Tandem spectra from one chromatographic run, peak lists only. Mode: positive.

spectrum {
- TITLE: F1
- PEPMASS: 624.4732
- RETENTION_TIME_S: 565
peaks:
> 91.0534 [3]
> 196.1111 [48]
> 221.0774 [1]
> 267.1228 [2]
> 276.0244 [1]
> 340.3505 [1]
> 428.3672 [3]
> 519.4171 [1]
> 533.3874 [2]
> 533.4140 [11]
> 533.4364 [6]
> 607.3910 [1]
> 624.4760 [100]
}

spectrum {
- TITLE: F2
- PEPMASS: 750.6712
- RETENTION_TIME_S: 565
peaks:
> 88.1132 [16]
> 163.0734 [1]
> 343.1567 [1]
> 451.3769 [2]
> 453.3908 [6]
> 465.3887 [2]
> 477.3884 [2]
> 479.4113 [3]
> 491.4081 [2]
> 505.4196 [2]
> 507.4373 [2]
> 533.4501 [2]
> 535.4578 [1]
> 547.4643 [1]
> 549.4836 [1]
> 561.4858 [2]
> 575.4958 [3]
> 589.5078 [1]
> 732.7101 [1]
> 732.7462 [1]
> 748.2382 [1]
> 750.6667 [100]
}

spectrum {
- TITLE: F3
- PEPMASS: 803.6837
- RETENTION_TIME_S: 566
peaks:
> 59.0636 [5]
> 184.0753 [5]
> 219.1821 [2]
> 236.2340 [1]
> 413.2647 [100]
> 502.4811 [2]
> 578.5182 [2]
> 768.4905 [1]
> 784.5735 [2]
> 784.7526 [2]
> 785.5795 [13]
> 785.6061 [1]
> 785.7468 [7]
> 785.7956 [2]
> 803.6751 [50]
}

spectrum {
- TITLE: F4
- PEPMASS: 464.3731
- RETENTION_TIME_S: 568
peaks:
> 57.0686 [3]
> 74.0990 [85]
> 88.1156 [68]
> 147.0765 [18]
> 149.0267 [18]
> 149.0454 [27]
> 207.0345 [16]
> 225.0351 [11]
> 255.0354 [12]
> 341.0086 [20]
> 343.0134 [54]
> 429.0836 [57]
> 431.0885 [46]
> 447.1177 [58]
> 447.3437 [16]
> 464.3678 [100]
}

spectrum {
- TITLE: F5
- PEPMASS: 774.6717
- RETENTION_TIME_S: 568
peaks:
> 88.1137 [12]
> 111.0966 [1]
> 184.0717 [15]
> 185.0803 [1]
> 236.2353 [1]
> 262.2512 [2]
> 264.2622 [4]
> 264.2744 [1]
> 473.3361 [1]
> 475.3781 [1]
> 492.4576 [2]
> 503.4043 [2]
> 518.4832 [7]
> 518.5074 [8]
> 520.5023 [1]
> 520.5183 [1]
> 689.5695 [1]
> 711.6727 [2]
> 756.5519 [34]
> 756.7077 [2]
> 756.7310 [3]
> 774.6674 [100]
}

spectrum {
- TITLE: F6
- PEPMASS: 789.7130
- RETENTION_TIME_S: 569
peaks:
> 184.0730 [20]
> 489.3909 [27]
> 490.3965 [42]
> 491.4083 [41]
> 492.4113 [82]
> 493.4208 [44]
> 494.4261 [61]
> 515.4030 [15]
> 516.4097 [32]
> 517.4177 [26]
> 518.4262 [48]
> 544.4402 [21]
> 548.4715 [24]
> 571.4639 [16]
> 572.4688 [32]
> 573.4849 [39]
> 574.4880 [94]
> 576.5027 [24]
> 600.5064 [30]
> 601.5130 [33]
> 602.5206 [100]
> 772.6483 [60]
}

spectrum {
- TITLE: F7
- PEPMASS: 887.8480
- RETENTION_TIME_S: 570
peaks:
> 88.1131 [10]
> 184.0720 [14]
> 457.3668 [14]
> 574.4862 [56]
> 575.4920 [69]
> 576.4930 [91]
> 577.5085 [27]
> 578.5255 [23]
> 588.4667 [8]
> 600.5251 [8]
> 603.2779 [10]
> 604.5272 [10]
> 613.4837 [7]
> 614.4843 [17]
> 615.4883 [10]
> 786.6010 [39]
> 827.6719 [15]
> 828.6885 [25]
> 852.6996 [10]
> 869.7136 [7]
> 870.7271 [100]
> 887.8400 [60]
}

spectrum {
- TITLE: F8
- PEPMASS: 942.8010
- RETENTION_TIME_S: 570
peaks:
> 313.2638 [5]
> 577.5157 [4]
> 577.5367 [3]
> 599.4854 [6]
> 603.5217 [5]
> 605.5166 [4]
> 607.5569 [3]
> 623.4861 [6]
> 625.5070 [13]
> 629.5297 [4]
> 643.5113 [12]
> 645.5608 [3]
> 842.7125 [3]
> 882.5811 [3]
> 882.6912 [3]
> 907.7231 [6]
> 907.7584 [40]
> 907.7941 [12]
> 925.7272 [4]
> 925.7658 [5]
> 925.8173 [5]
> 942.7884 [100]
}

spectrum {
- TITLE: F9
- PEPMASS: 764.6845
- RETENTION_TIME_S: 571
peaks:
> 102.1287 [10]
> 183.1749 [1]
> 237.2198 [1]
> 439.3716 [1]
> 465.3892 [9]
> 467.4052 [4]
> 490.4033 [1]
> 491.4075 [2]
> 493.4235 [32]
> 519.4394 [9]
> 521.4503 [10]
> 547.4706 [23]
> 549.5023 [1]
> 575.4991 [6]
> 576.5137 [1]
> 578.5327 [1]
> 579.5319 [6]
> 603.5165 [1]
> 623.5024 [1]
> 729.6137 [1]
> 747.6461 [2]
> 764.6738 [100]
}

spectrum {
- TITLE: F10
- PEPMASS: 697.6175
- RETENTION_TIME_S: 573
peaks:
> 59.0626 [10]
> 151.0767 [1]
> 382.3532 [2]
> 399.3520 [1]
> 400.3637 [2]
> 415.3588 [2]
> 431.3154 [2]
> 433.3629 [2]
> 582.5361 [15]
> 582.5720 [3]
> 600.4461 [7]
> 697.6151 [100]
}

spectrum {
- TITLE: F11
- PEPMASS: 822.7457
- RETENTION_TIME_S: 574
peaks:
> 74.0964 [6]
> 88.1087 [7]
> 102.1295 [100]
> 184.0706 [52]
> 493.4459 [21]
> 521.5344 [44]
> 542.4816 [58]
> 594.5143 [6]
> 639.5770 [6]
> 735.5626 [6]
> 762.6400 [30]
> 787.7753 [20]
> 805.6381 [37]
> 805.6755 [27]
> 805.7075 [34]
> 805.7536 [20]
> 805.7784 [33]
}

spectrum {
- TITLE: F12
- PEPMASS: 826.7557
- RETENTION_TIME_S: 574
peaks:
> 184.0706 [20]
> 262.2523 [11]
> 264.2662 [13]
> 479.4134 [10]
> 481.4095 [15]
> 505.4127 [30]
> 522.5231 [37]
> 544.5137 [11]
> 546.5201 [20]
> 553.4134 [12]
> 559.4726 [17]
> 561.4951 [12]
> 567.4277 [11]
> 571.4689 [17]
> 573.5039 [13]
> 622.5225 [12]
> 625.5162 [46]
> 808.5757 [52]
> 808.6132 [14]
> 808.7521 [35]
> 809.6562 [36]
> 826.7484 [100]
}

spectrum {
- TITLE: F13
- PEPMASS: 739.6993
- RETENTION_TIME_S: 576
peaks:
> 439.3751 [41]
> 439.3976 [6]
> 440.3813 [55]
> 465.3911 [60]
> 466.3960 [100]
> 467.4125 [20]
> 468.4107 [26]
> 493.4265 [20]
> 494.4253 [37]
> 495.4495 [6]
> 496.4488 [13]
> 521.4575 [10]
> 522.4552 [30]
> 523.4694 [12]
> 524.4728 [36]
> 549.4987 [10]
> 550.4914 [27]
> 551.5028 [6]
> 552.5033 [21]
> 577.5134 [12]
> 578.5222 [48]
> 606.5731 [5]
}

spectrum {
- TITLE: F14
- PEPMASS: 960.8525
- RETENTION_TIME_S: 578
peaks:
> 88.1127 [10]
> 599.4937 [1]
> 605.5481 [1]
> 606.5555 [1]
> 611.4604 [1]
> 613.4832 [1]
> 615.5004 [1]
> 623.4985 [2]
> 625.5052 [2]
> 625.5232 [1]
> 639.4930 [1]
> 641.5157 [1]
> 647.4912 [1]
> 649.5147 [12]
> 651.5116 [2]
> 673.5068 [1]
> 796.6492 [1]
> 900.6107 [1]
> 909.7703 [1]
> 943.7366 [4]
> 943.7898 [1]
> 960.8458 [100]
}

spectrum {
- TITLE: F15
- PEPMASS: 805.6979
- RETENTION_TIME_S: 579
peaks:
> 59.0631 [9]
> 184.0737 [2]
> 413.2619 [2]
> 414.2706 [3]
> 543.4471 [1]
> 602.5158 [2]
> 718.5723 [2]
> 745.5261 [1]
> 746.4974 [2]
> 787.7524 [1]
> 795.6389 [14]
> 805.6969 [100]
}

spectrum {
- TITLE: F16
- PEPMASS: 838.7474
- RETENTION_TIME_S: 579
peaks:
> 313.2671 [12]
> 467.3622 [11]
> 493.4161 [33]
> 517.4086 [16]
> 521.4481 [14]
> 523.4682 [84]
> 547.4694 [87]
> 549.4785 [16]
> 551.4993 [100]
> 565.4363 [10]
> 565.4796 [87]
> 575.4996 [48]
> 577.5133 [50]
> 593.5120 [40]
> 599.4971 [30]
> 623.4890 [18]
> 761.4968 [48]
> 773.5344 [60]
> 791.5475 [26]
> 821.6391 [13]
> 821.6989 [16]
> 821.7198 [13]
}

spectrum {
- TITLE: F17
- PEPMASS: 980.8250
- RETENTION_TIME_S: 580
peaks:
> 291.2287 [9]
> 347.2551 [2]
> 355.0650 [1]
> 429.0864 [2]
> 503.1014 [1]
> 655.4875 [13]
> 963.7203 [100]
}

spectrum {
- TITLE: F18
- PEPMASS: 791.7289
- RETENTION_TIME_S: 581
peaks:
> 491.4052 [23]
> 492.4092 [36]
> 493.4222 [61]
> 494.4258 [100]
> 495.4365 [21]
> 496.4403 [33]
> 517.4213 [24]
> 518.4247 [54]
> 519.4356 [27]
> 520.4418 [52]
> 522.4547 [15]
> 545.4534 [20]
> 546.4562 [47]
> 547.4695 [11]
> 548.4696 [25]
> 573.4847 [26]
> 574.4871 [71]
> 575.5012 [27]
> 576.5037 [69]
> 602.5190 [34]
> 756.6563 [10]
> 774.6631 [34]
}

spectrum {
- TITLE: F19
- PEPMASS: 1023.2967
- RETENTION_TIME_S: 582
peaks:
> 59.0619 [4]
> 59.0676 [1]
> 488.4301 [1]
> 827.6849 [3]
> 828.6829 [3]
> 857.1698 [2]
> 921.6544 [4]
> 921.6904 [23]
> 1023.2982 [100]
}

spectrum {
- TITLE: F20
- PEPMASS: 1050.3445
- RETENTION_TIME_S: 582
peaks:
> 88.1135 [22]
> 184.0736 [100]
> 767.6351 [7]
> 767.6633 [3]
> 793.6436 [5]
> 793.6625 [12]
> 795.6893 [3]
> 1050.3479 [84]
}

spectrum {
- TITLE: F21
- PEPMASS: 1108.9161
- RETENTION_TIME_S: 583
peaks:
> 369.3493 [32]
> 395.3635 [3]
> 397.3690 [2]
> 423.2555 [3]
> 679.5133 [3]
> 705.4870 [2]
> 705.5268 [34]
> 872.6618 [2]
> 896.7568 [2]
> 897.6910 [3]
> 995.5090 [3]
> 1025.5265 [3]
> 1025.5690 [6]
> 1048.6726 [3]
> 1050.8805 [5]
> 1055.6172 [4]
> 1073.6346 [2]
> 1073.8864 [4]
> 1090.7650 [2]
> 1091.8280 [2]
> 1091.9053 [3]
> 1108.9001 [100]
}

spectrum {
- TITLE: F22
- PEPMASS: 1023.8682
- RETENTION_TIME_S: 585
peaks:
> 184.0728 [11]
> 429.3666 [1]
> 430.3877 [1]
> 488.4186 [1]
> 489.4059 [1]
> 503.3686 [1]
> 597.4923 [1]
> 625.5236 [1]
> 626.5081 [1]
> 647.4832 [1]
> 659.4022 [1]
> 739.6115 [1]
> 741.6312 [1]
> 769.6630 [1]
> 821.6473 [2]
> 842.7153 [1]
> 847.6929 [1]
> 849.6885 [1]
> 901.7155 [1]
> 902.7297 [9]
> 1020.3337 [1]
> 1023.8723 [100]
}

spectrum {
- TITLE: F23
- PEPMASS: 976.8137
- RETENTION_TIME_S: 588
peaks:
> 89.1217 [1]
> 102.1282 [23]
> 219.1763 [2]
> 429.3746 [1]
> 430.3801 [2]
> 573.4779 [1]
> 598.4983 [2]
> 857.7299 [1]
> 874.7123 [1]
> 889.6940 [1]
> 891.7012 [4]
> 894.7231 [1]
> 899.7665 [1]
> 916.6025 [1]
> 916.6709 [1]
> 923.6096 [1]
> 932.6699 [1]
> 959.7474 [3]
> 959.8118 [2]
> 973.6360 [1]
> 973.7285 [1]
> 976.8278 [100]
}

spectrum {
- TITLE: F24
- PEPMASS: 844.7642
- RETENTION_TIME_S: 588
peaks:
> 261.2211 [6]
> 262.2231 [6]
> 544.4371 [7]
> 545.4506 [28]
> 546.4564 [66]
> 547.4631 [92]
> 548.4711 [80]
> 549.4739 [87]
> 571.4647 [11]
> 572.4711 [27]
> 573.4760 [44]
> 574.4860 [10]
> 575.4904 [17]
> 577.5006 [4]
> 597.4835 [12]
> 598.4868 [53]
> 599.4894 [76]
> 600.5034 [14]
> 601.5046 [23]
> 603.5205 [4]
> 809.6881 [12]
> 827.6965 [100]
}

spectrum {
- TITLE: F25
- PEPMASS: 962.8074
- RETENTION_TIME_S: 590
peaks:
> 88.1133 [14]
> 431.3145 [2]
> 457.3285 [1]
> 458.3247 [1]
> 517.3460 [1]
> 573.4788 [1]
> 599.4972 [1]
> 601.5084 [1]
> 615.4980 [1]
> 625.5207 [2]
> 627.5287 [1]
> 647.4933 [1]
> 649.5110 [4]
> 651.5316 [14]
> 653.5411 [2]
> 927.7571 [1]
> 945.6805 [1]
> 945.7552 [4]
> 945.8173 [1]
> 959.7087 [1]
> 959.7400 [1]
> 962.8028 [100]
}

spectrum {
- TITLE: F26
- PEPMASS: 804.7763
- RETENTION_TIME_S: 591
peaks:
> 505.4232 [43]
> 507.4362 [74]
> 509.4536 [68]
> 517.4200 [12]
> 519.4371 [19]
> 522.5197 [36]
> 531.4400 [31]
> 533.4567 [29]
> 535.4676 [16]
> 540.5313 [14]
> 545.4516 [47]
> 547.4695 [100]
> 549.4836 [13]
> 559.4686 [55]
> 561.4816 [36]
> 575.5011 [65]
> 587.5016 [12]
> 589.5118 [18]
> 603.5272 [49]
> 786.7682 [42]
> 787.6807 [26]
> 804.7740 [83]
}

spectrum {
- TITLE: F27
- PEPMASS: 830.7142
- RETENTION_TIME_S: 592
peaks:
> 261.2208 [1]
> 299.1269 [2]
> 300.1300 [1]
> 531.4360 [2]
> 533.4514 [16]
> 535.4656 [11]
> 545.4583 [3]
> 547.4681 [2]
> 551.4019 [1]
> 559.4686 [8]
> 561.4829 [2]
> 563.4022 [1]
> 564.4086 [1]
> 571.4675 [6]
> 573.4838 [5]
> 585.4838 [4]
> 587.5002 [2]
> 599.5009 [6]
> 601.5083 [1]
> 795.6758 [2]
> 813.6835 [8]
> 830.7112 [100]
}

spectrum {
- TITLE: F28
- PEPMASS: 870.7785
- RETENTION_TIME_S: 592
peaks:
> 261.2199 [5]
> 262.2245 [5]
> 337.2711 [4]
> 338.2768 [3]
> 570.4553 [6]
> 571.4670 [30]
> 572.4727 [61]
> 573.4787 [86]
> 574.4878 [72]
> 575.4911 [78]
> 576.5013 [7]
> 577.5082 [7]
> 596.4697 [11]
> 597.4810 [27]
> 598.4872 [48]
> 599.4924 [65]
> 600.5005 [14]
> 601.5080 [20]
> 603.5225 [3]
> 835.7014 [13]
> 853.7126 [100]
> 867.9397 [4]
}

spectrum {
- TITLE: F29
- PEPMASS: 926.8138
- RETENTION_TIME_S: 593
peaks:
> 88.1151 [7]
> 102.1289 [25]
> 337.2667 [1]
> 430.3733 [2]
> 573.4764 [7]
> 573.5186 [3]
> 597.4814 [6]
> 597.5175 [2]
> 599.4980 [8]
> 599.5226 [2]
> 601.5169 [2]
> 615.5436 [3]
> 621.4598 [2]
> 621.4890 [4]
> 623.4821 [3]
> 623.5089 [2]
> 624.4889 [2]
> 625.5023 [2]
> 647.4954 [5]
> 909.7111 [4]
> 918.7014 [2]
> 926.8049 [100]
}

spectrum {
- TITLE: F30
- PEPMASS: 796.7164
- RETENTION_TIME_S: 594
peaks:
> 184.0720 [5]
> 493.4141 [4]
> 495.4407 [26]
> 496.4398 [13]
> 497.4455 [15]
> 498.4448 [10]
> 519.4330 [15]
> 521.4449 [9]
> 522.4510 [13]
> 523.4576 [16]
> 525.4572 [5]
> 547.4706 [16]
> 549.4781 [11]
> 550.4755 [8]
> 551.4794 [5]
> 575.5002 [20]
> 577.5050 [11]
> 578.5070 [11]
> 579.5099 [10]
> 581.5426 [6]
> 603.5233 [6]
> 796.7180 [100]
}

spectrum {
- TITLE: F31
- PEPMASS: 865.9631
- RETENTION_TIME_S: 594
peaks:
> 88.1130 [75]
> 89.1170 [19]
> 548.4835 [19]
> 549.4734 [9]
> 550.4927 [18]
> 551.4822 [13]
> 551.5027 [31]
> 552.4956 [49]
> 574.4602 [9]
> 575.5006 [9]
> 576.4985 [46]
> 577.5077 [66]
> 578.5142 [88]
> 579.5278 [34]
> 580.5271 [15]
> 591.4832 [15]
> 604.5460 [10]
> 605.5330 [9]
> 830.6960 [100]
> 832.7177 [43]
> 848.7068 [7]
> 848.7352 [26]
}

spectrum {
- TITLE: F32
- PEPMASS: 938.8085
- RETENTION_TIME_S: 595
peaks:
> 88.1134 [22]
> 339.2830 [1]
> 432.3536 [1]
> 575.4961 [1]
> 577.5157 [4]
> 601.5144 [4]
> 603.5318 [8]
> 617.5234 [1]
> 623.4969 [1]
> 625.5135 [3]
> 627.5327 [13]
> 629.5453 [2]
> 639.4991 [1]
> 651.5323 [1]
> 665.5175 [1]
> 829.7070 [2]
> 830.7203 [1]
> 843.7037 [2]
> 903.7342 [1]
> 921.7452 [6]
> 935.7554 [1]
> 938.8055 [100]
}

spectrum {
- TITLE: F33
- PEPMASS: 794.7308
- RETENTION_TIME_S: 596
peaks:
> 493.4204 [13]
> 494.4257 [34]
> 495.4347 [64]
> 496.4398 [100]
> 497.4467 [70]
> 519.4393 [28]
> 520.4385 [87]
> 521.4450 [89]
> 522.4584 [22]
> 523.4631 [28]
> 525.4729 [7]
> 547.4673 [12]
> 548.4733 [43]
> 549.4749 [62]
> 550.4902 [10]
> 551.4962 [17]
> 575.4984 [13]
> 576.5052 [51]
> 577.5076 [69]
> 578.5153 [24]
> 579.5273 [33]
> 605.5382 [7]
}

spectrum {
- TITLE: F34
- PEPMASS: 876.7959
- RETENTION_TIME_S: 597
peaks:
> 88.1133 [4]
> 102.1290 [30]
> 184.0739 [2]
> 549.4905 [3]
> 551.5049 [6]
> 565.5026 [2]
> 573.4869 [6]
> 575.5032 [8]
> 576.5016 [2]
> 577.4942 [4]
> 577.5112 [5]
> 589.5094 [2]
> 601.5210 [3]
> 603.5245 [4]
> 603.5557 [2]
> 622.4760 [2]
> 789.6152 [4]
> 789.6396 [2]
> 859.6888 [6]
> 859.7348 [2]
> 859.7923 [4]
> 876.7913 [100]
}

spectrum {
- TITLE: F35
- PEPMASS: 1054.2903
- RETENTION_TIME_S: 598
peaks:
> 184.0731 [15]
> 185.0775 [3]
> 221.0818 [3]
> 281.0495 [4]
> 295.0948 [1]
> 299.0578 [1]
> 341.0140 [2]
> 355.0682 [12]
> 359.0165 [1]
> 369.1122 [1]
> 415.0399 [2]
> 429.0890 [7]
> 489.0438 [1]
> 503.1041 [6]
> 577.1230 [2]
> 771.6520 [2]
> 796.6755 [1]
> 797.6884 [1]
> 1002.8068 [1]
> 1037.2263 [1]
> 1037.2632 [1]
> 1054.2870 [100]
}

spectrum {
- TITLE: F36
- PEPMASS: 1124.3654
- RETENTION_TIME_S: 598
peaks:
> 88.1131 [48]
> 184.0794 [24]
> 279.0917 [19]
> 573.4914 [5]
> 849.6818 [7]
> 1036.9130 [22]
> 1124.3751 [100]
}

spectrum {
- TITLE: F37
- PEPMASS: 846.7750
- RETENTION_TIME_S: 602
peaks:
> 545.4544 [8]
> 546.4578 [23]
> 547.4648 [48]
> 548.4725 [89]
> 549.4775 [100]
> 550.4880 [54]
> 551.4917 [54]
> 571.4673 [10]
> 572.4717 [38]
> 573.4780 [57]
> 574.4882 [50]
> 575.4918 [60]
> 576.5020 [16]
> 577.5045 [17]
> 599.5011 [13]
> 600.5021 [51]
> 601.5075 [69]
> 602.5183 [9]
> 603.5187 [12]
> 811.7026 [13]
> 829.7134 [79]
> 844.0184 [5]
}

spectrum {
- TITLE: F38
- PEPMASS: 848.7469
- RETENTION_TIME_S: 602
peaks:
> 547.4705 [7]
> 548.4705 [12]
> 549.4734 [16]
> 550.4830 [17]
> 551.4904 [16]
> 552.4974 [7]
> 553.5032 [3]
> 572.4701 [5]
> 573.4837 [6]
> 574.4794 [9]
> 575.4865 [10]
> 576.4944 [13]
> 577.5010 [5]
> 578.5088 [4]
> 600.5114 [6]
> 601.5119 [6]
> 602.5148 [7]
> 603.5178 [10]
> 761.5832 [5]
> 813.7048 [5]
> 831.7188 [10]
> 848.7455 [100]
}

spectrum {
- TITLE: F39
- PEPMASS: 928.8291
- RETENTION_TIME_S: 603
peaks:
> 60.0841 [1]
> 74.0973 [1]
> 88.1133 [2]
> 102.1281 [38]
> 573.4659 [1]
> 578.5145 [1]
> 603.5253 [2]
> 603.5501 [1]
> 648.6254 [1]
> 911.7197 [3]
> 925.8420 [1]
> 928.8234 [100]
}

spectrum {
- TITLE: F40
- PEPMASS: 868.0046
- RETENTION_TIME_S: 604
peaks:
> 88.1137 [60]
> 89.1176 [37]
> 116.1468 [18]
> 551.5017 [15]
> 552.5056 [40]
> 568.4974 [5]
> 578.4896 [30]
> 578.5274 [56]
> 579.5208 [94]
> 580.5315 [100]
> 780.5406 [12]
> 851.7057 [12]
> 853.6818 [18]
}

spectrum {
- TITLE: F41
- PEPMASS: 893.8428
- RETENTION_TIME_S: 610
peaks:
> 88.1135 [100]
> 89.1162 [41]
> 575.4965 [23]
> 576.4996 [43]
> 577.5092 [32]
> 578.5117 [63]
> 579.5208 [36]
> 579.5443 [18]
> 580.5289 [52]
> 582.5435 [7]
> 604.5391 [7]
> 605.5425 [27]
> 606.5607 [14]
> 613.4152 [7]
> 639.4064 [7]
> 806.5614 [45]
> 828.6493 [15]
> 846.6562 [8]
> 846.6849 [8]
> 858.6866 [17]
> 876.7607 [39]
> 876.7874 [9]
}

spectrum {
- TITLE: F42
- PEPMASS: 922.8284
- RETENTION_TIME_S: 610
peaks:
> 295.2411 [4]
> 311.2464 [3]
> 313.2549 [15]
> 337.2734 [7]
> 339.2892 [4]
> 573.4857 [14]
> 575.5007 [72]
> 576.5051 [20]
> 577.5077 [19]
> 597.4837 [5]
> 599.5013 [35]
> 601.5157 [39]
> 623.5007 [39]
> 624.5057 [4]
> 625.5155 [100]
> 627.5313 [18]
> 648.5025 [5]
> 649.5156 [61]
> 651.5302 [25]
> 887.7424 [9]
> 905.7535 [94]
> 919.8126 [6]
}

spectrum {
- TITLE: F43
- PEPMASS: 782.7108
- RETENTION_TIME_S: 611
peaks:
> 184.0730 [39]
> 225.2246 [2]
> 481.4219 [3]
> 495.4413 [13]
> 509.4555 [69]
> 523.4702 [47]
> 537.4874 [48]
> 551.5062 [8]
> 565.4876 [1]
> 565.5159 [9]
> 765.7023 [2]
> 780.1675 [2]
> 782.7208 [100]
}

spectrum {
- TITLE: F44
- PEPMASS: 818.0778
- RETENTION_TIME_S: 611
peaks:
> 184.0752 [20]
> 185.0703 [5]
> 185.0799 [2]
> 252.2678 [44]
> 419.3234 [7]
> 518.5217 [100]
> 518.5375 [37]
> 520.5525 [38]
> 523.4614 [12]
> 538.5510 [12]
> 800.7737 [95]
}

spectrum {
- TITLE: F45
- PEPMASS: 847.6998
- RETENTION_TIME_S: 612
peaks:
> 237.2212 [3]
> 263.2370 [7]
> 264.2408 [3]
> 313.2737 [3]
> 547.4697 [51]
> 548.4728 [69]
> 549.4843 [87]
> 550.4872 [100]
> 551.4997 [3]
> 552.5065 [4]
> 573.4850 [66]
> 574.4882 [90]
> 575.5005 [63]
> 576.5029 [84]
> 577.5161 [3]
> 578.5201 [5]
> 601.5164 [41]
> 602.5203 [72]
> 604.5341 [4]
> 812.7162 [7]
> 830.7278 [34]
> 845.0276 [6]
}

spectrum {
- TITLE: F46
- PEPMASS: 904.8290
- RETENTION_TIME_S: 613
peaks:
> 74.0992 [2]
> 88.1140 [6]
> 102.1290 [30]
> 173.1533 [1]
> 575.5059 [2]
> 577.5209 [1]
> 589.5206 [1]
> 591.5325 [2]
> 599.4825 [1]
> 602.5165 [2]
> 603.5289 [5]
> 603.5599 [2]
> 605.5269 [1]
> 622.6108 [1]
> 624.5057 [1]
> 886.8554 [3]
> 887.7014 [1]
> 887.7603 [3]
> 887.8901 [1]
> 904.8235 [100]
}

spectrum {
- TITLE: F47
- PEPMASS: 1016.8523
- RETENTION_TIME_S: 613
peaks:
> 88.1129 [33]
> 574.4803 [2]
> 576.5067 [9]
> 578.4958 [7]
> 852.7043 [6]
> 873.7685 [11]
> 877.7258 [3]
> 879.7234 [23]
> 954.7169 [6]
> 955.7125 [18]
> 956.6634 [38]
> 956.7112 [100]
> 957.6671 [12]
> 957.7195 [6]
> 999.6622 [9]
> 999.7155 [24]
> 999.8218 [12]
> 1013.3937 [6]
}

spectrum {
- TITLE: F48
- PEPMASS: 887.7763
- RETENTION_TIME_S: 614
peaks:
> 59.0633 [4]
> 263.2368 [5]
> 265.2516 [3]
> 313.2741 [2]
> 319.2615 [3]
> 337.2751 [5]
> 525.4619 [2]
> 543.4705 [3]
> 573.4818 [18]
> 575.4943 [25]
> 576.5037 [4]
> 577.0671 [4]
> 577.5112 [15]
> 589.5074 [3]
> 599.4958 [22]
> 601.5099 [20]
> 786.5849 [2]
> 855.7288 [10]
> 869.8236 [3]
> 870.7551 [4]
> 872.7765 [3]
> 887.7693 [100]
}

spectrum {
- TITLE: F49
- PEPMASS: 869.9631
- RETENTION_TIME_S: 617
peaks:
> 184.0715 [7]
> 264.2698 [23]
> 266.2726 [23]
> 551.5068 [16]
> 572.5748 [33]
> 579.5153 [33]
> 587.5012 [8]
> 782.5464 [100]
> 782.5750 [63]
> 782.5914 [19]
> 811.6250 [30]
}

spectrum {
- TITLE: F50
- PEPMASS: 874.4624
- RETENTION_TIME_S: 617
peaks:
> 261.2211 [2]
> 263.2371 [4]
> 264.2404 [2]
> 313.2740 [2]
> 314.2748 [1]
> 339.2892 [1]
> 573.4852 [14]
> 574.4896 [29]
> 575.5009 [53]
> 576.5043 [100]
> 577.5117 [26]
> 578.5203 [23]
> 579.5242 [3]
> 599.5016 [33]
> 600.5050 [78]
> 601.5118 [17]
> 602.5199 [17]
> 603.5255 [3]
> 604.5359 [1]
> 838.7309 [4]
> 856.7424 [33]
> 857.7451 [10]
}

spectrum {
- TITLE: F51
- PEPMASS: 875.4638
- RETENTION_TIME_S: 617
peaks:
> 261.2203 [2]
> 262.2244 [2]
> 263.2358 [3]
> 264.2403 [2]
> 313.2726 [2]
> 573.4847 [6]
> 574.4869 [24]
> 575.4961 [50]
> 576.5036 [80]
> 577.5078 [100]
> 578.5155 [31]
> 579.5220 [22]
> 580.5256 [2]
> 599.4975 [16]
> 600.5036 [56]
> 601.5078 [76]
> 602.5154 [20]
> 603.5203 [15]
> 604.5294 [2]
> 839.7333 [5]
> 857.7444 [46]
> 858.7511 [9]
}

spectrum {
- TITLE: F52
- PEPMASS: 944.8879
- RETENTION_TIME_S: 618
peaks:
> 88.1136 [100]
> 89.1166 [17]
> 102.1289 [77]
> 116.1457 [2]
}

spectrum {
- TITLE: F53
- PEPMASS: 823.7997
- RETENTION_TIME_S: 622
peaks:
> 211.2050 [2]
> 239.2364 [2]
> 240.2392 [1]
> 265.2523 [2]
> 313.2722 [1]
> 521.4524 [2]
> 522.4579 [3]
> 523.4691 [56]
> 524.4730 [80]
> 548.7243 [1]
> 549.4848 [69]
> 550.4880 [100]
> 551.4998 [17]
> 552.5043 [32]
> 577.5168 [39]
> 578.5196 [75]
> 606.5508 [2]
> 806.7250 [5]
> 821.1025 [3]
}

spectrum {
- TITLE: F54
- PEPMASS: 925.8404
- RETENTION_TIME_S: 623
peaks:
> 295.2419 [4]
> 313.2554 [16]
> 314.2574 [8]
> 339.2884 [8]
> 340.2914 [4]
> 575.5015 [18]
> 576.5045 [28]
> 577.5164 [40]
> 578.5200 [62]
> 601.5143 [11]
> 602.5197 [20]
> 603.5328 [20]
> 604.5359 [36]
> 625.5168 [45]
> 626.5203 [87]
> 627.5317 [15]
> 628.5363 [30]
> 651.5319 [39]
> 652.5358 [88]
> 890.7623 [8]
> 908.7736 [100]
> 922.8174 [8]
}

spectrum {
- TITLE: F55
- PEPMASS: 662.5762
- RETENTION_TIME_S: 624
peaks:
> 135.1163 [7]
> 149.1351 [5]
> 189.1547 [4]
> 259.2381 [5]
> 365.3179 [21]
> 367.3358 [13]
> 369.3481 [100]
}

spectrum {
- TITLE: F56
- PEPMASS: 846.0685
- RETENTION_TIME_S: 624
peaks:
> 184.0715 [15]
> 287.2772 [3]
> 369.3518 [5]
> 546.5535 [37]
> 550.4886 [4]
> 758.5697 [100]
}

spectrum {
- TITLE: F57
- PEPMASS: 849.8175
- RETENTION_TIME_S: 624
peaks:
> 237.2208 [1]
> 239.2368 [3]
> 240.2391 [1]
> 263.2362 [2]
> 265.2520 [2]
> 313.2724 [2]
> 314.2769 [1]
> 548.4731 [2]
> 549.4855 [44]
> 550.4885 [67]
> 551.5005 [38]
> 552.5041 [58]
> 574.6550 [1]
> 575.5004 [69]
> 576.5032 [100]
> 577.5159 [25]
> 578.5189 [46]
> 603.5314 [9]
> 604.5358 [21]
> 814.7351 [2]
> 832.7421 [7]
> 847.0328 [3]
}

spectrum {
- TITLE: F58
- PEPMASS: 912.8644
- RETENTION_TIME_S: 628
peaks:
> 264.2672 [14]
> 339.2873 [4]
> 563.5008 [13]
> 565.5099 [4]
> 577.5196 [10]
> 589.5154 [21]
> 591.5297 [49]
> 599.5035 [11]
> 601.5142 [8]
> 603.5303 [13]
> 612.6067 [10]
> 613.5157 [31]
> 614.6194 [11]
> 615.5314 [24]
> 617.5471 [5]
> 625.5173 [20]
> 627.5282 [7]
> 639.5331 [16]
> 653.5459 [7]
> 879.7302 [5]
> 894.8531 [100]
> 895.7740 [32]
}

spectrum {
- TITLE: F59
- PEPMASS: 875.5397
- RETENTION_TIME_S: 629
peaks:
> 239.2359 [2]
> 245.2260 [1]
> 263.2359 [4]
> 265.2516 [3]
> 313.2728 [3]
> 339.2892 [2]
> 573.4836 [2]
> 574.4881 [1]
> 575.5009 [97]
> 576.5047 [52]
> 577.5157 [91]
> 578.5196 [49]
> 579.5291 [1]
> 601.5161 [100]
> 602.5200 [58]
> 603.5307 [9]
> 604.5338 [6]
> 839.7452 [1]
> 840.7474 [2]
> 857.7546 [8]
> 858.7546 [11]
> 872.9685 [2]
}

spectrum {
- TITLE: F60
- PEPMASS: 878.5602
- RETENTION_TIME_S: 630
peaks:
> 263.2339 [3]
> 264.2363 [4]
> 265.2544 [3]
> 313.2654 [3]
> 314.2834 [3]
> 340.2886 [3]
> 575.5026 [13]
> 575.5327 [5]
> 576.5022 [42]
> 577.5129 [81]
> 578.5128 [100]
> 579.5190 [67]
> 580.5253 [48]
> 581.5273 [9]
> 601.5259 [16]
> 602.5199 [41]
> 603.5193 [67]
> 604.5246 [64]
> 605.5270 [16]
> 860.7702 [13]
> 861.8040 [3]
> 876.7716 [4]
}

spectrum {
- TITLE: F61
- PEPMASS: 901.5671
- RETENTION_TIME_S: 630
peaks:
> 263.2366 [3]
> 265.2520 [3]
> 339.2886 [3]
> 575.5011 [3]
> 576.5051 [1]
> 577.5172 [7]
> 578.5198 [3]
> 599.5014 [22]
> 600.5046 [11]
> 601.5162 [100]
> 602.5209 [48]
> 603.5316 [76]
> 604.5359 [37]
> 605.5460 [3]
> 606.5532 [2]
> 627.5322 [9]
> 628.5349 [5]
> 865.7554 [2]
> 866.7626 [2]
> 883.7708 [14]
> 884.7745 [15]
> 898.9032 [1]
}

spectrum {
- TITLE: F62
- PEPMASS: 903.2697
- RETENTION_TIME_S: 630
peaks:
> 263.2365 [2]
> 265.2514 [2]
> 339.2877 [2]
> 576.5030 [2]
> 577.5114 [5]
> 578.5175 [7]
> 579.5234 [6]
> 599.4991 [5]
> 600.5035 [16]
> 601.5121 [39]
> 602.5203 [76]
> 603.5244 [100]
> 604.5353 [59]
> 605.5383 [67]
> 606.5500 [3]
> 607.5530 [3]
> 627.5302 [2]
> 628.5342 [7]
> 629.5373 [11]
> 867.7646 [4]
> 885.7779 [33]
> 899.9055 [2]
}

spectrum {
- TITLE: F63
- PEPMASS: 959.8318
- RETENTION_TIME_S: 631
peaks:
> 60.0831 [3]
> 88.1133 [44]
> 89.1167 [5]
> 102.1287 [100]
> 103.1312 [10]
> 577.5186 [3]
> 600.4977 [3]
> 601.5189 [5]
> 602.5223 [6]
> 603.5326 [10]
> 604.5377 [6]
> 605.5438 [6]
> 956.8043 [3]
}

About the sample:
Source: Homo sapiens
This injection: material: plasma; clinical group: metabolic syndrome; time: visit 4
Dataset: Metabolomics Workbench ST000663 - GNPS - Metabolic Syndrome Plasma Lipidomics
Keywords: Metabolomics Workbench, ST000663, MS analysis
Accession: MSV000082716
